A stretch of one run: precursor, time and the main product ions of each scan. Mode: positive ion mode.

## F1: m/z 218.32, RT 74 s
minor, <8%: 69.10; 81.11; 85.11; 97.12; 105.09; 109.14; 132.11; 133.11; 136.08; 154.09; 195.18 | intermediate, 8-33%: 55.99; 84.13; 96.14; 97.06; 98.16; 99.14; 111.15; 115.09; 140.21; 158.22; 158.24; 168.23; 182.26; 200.29; 218.30; 218.37 | dominant, >33%: 126.18; 138.19; 177.15; 218.33

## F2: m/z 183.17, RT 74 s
minor, <8%: 81.15; 95.18; 119.09; 123.20; 142.12; 155.14; 183.28; 183.29 | intermediate, 8-33%: 57.00; 73.01; 91.04; 142.10; 160.13 | dominant, >33%: 114.08; 132.11

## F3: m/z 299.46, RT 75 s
minor, <8%: 138.23; 173.54; 192.07; 193.29; 231.34; 236.10; 254.13; 267.40; 277.17; 281.43; 299.42; 299.44; 299.50 | intermediate, 8-33%: 224.34; 225.35; 239.38; 252.36; 253.37; 284.42 | dominant, >33%: 299.46

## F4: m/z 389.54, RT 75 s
minor, <8%: 81.04; 82.10; 95.91; 126.18; 166.25; 280.56; 337.42 | intermediate, 8-33%: 69.14; 86.18; 129.23; 194.27; 227.29; 297.40; 372.52; 389.44; 389.49; 389.52; 389.64 | dominant, >33%: 173.54; 389.54

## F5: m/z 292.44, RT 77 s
minor, <8%: 69.10; 74.13; 83.13; 87.13; 99.14; 111.15; 114.17; 126.18; 139.18; 159.13; 171.08; 173.54; 187.15; 201.18; 210.15; 215.21; 249.37; 251.13; 251.30; 260.41; 261.26; 269.16; 274.41; 275.37 | intermediate, 8-33%: 192.33; 292.41; 292.48 | dominant, >33%: 292.44

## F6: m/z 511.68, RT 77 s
minor, <8%: 81.11; 81.15; 83.13; 85.11; 113.14; 131.22; 143.23; 163.20; 191.22; 225.30; 229.84; 231.32; 269.37; 477.58; 493.59; 511.76 | intermediate, 8-33%: 97.12; 131.16; 165.18; 165.25; 181.23; 199.26; 215.28; 217.29; 233.31; 243.33; 261.36; 287.40; 475.63; 494.66 | dominant, >33%: 493.65; 511.68

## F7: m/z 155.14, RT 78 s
minor, <8%: 67.12; 81.15; 95.11; 95.14; 95.18; 109.17; 114.20; 127.20; 137.20; 155.14; 155.19; 155.22; 155.31 | intermediate, 8-33%: 109.07; 132.10 | dominant, >33%: 73.01; 91.04; 114.08

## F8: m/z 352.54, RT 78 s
minor, <8%: 85.11 | intermediate, 8-33%: 74.13; 88.16; 100.17; 112.19; 116.19; 118.20; 132.23; 142.23; 160.26; 320.49; 335.46; 352.49 | dominant, >33%: 98.16; 174.28; 352.53; 352.55

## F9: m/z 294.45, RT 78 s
minor, <8%: 74.13; 83.13; 85.11; 97.12; 126.18; 173.54; 182.26; 194.12; 226.33; 230.17; 230.18; 234.34; 276.43; 277.39 | intermediate, 8-33%: 132.10; 144.21; 212.15; 244.36; 262.39; 294.36; 294.45; 294.50 | dominant, >33%: 294.42; 294.46

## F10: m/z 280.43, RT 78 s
minor, <8%: 83.13; 85.04; 111.15; 120.20; 127.16; 146.84; 149.17; 172.09; 189.11; 194.12; 212.15; 216.13; 217.16; 220.28; 221.18; 230.33; 234.34; 234.38; 245.37; 248.36; 262.37; 262.40; 263.23; 263.30; 263.36; 263.40 | intermediate, 8-33%: 280.37; 280.39 | dominant, >33%: 280.43; 280.47

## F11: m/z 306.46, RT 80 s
minor, <8%: 87.13; 103.14; 111.15; 124.16; 126.18; 127.16; 139.18; 168.23; 169.22; 173.55; 200.02; 202.79; 227.12; 261.38; 262.44; 274.40; 283.16; 289.40; 306.40 | intermediate, 8-33%: 130.22; 137.20; 306.44; 306.46; 306.51 | dominant, >33%: 306.47

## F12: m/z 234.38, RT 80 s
minor, <8%: 55.11; 57.13; 71.12; 83.13; 85.11; 97.16; 101.16; 111.15; 114.08; 152.09; 170.12; 173.54; 216.35; 234.42 | intermediate, 8-33%: 99.14; 171.08; 172.27; 189.11; 212.15; 234.37; 234.40 | dominant, >33%: 194.12; 234.34; 234.38

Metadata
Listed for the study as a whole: Synechococcus, environmental samples
MS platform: Orbitrap ID-X
Extract: PPL solid-phase extraction
Method: Orbitrap ID-X, positive mode, MS2
Material: marine dissolved organic matter
Dataset: DOM Interlab-LCMS 2021 - lab13
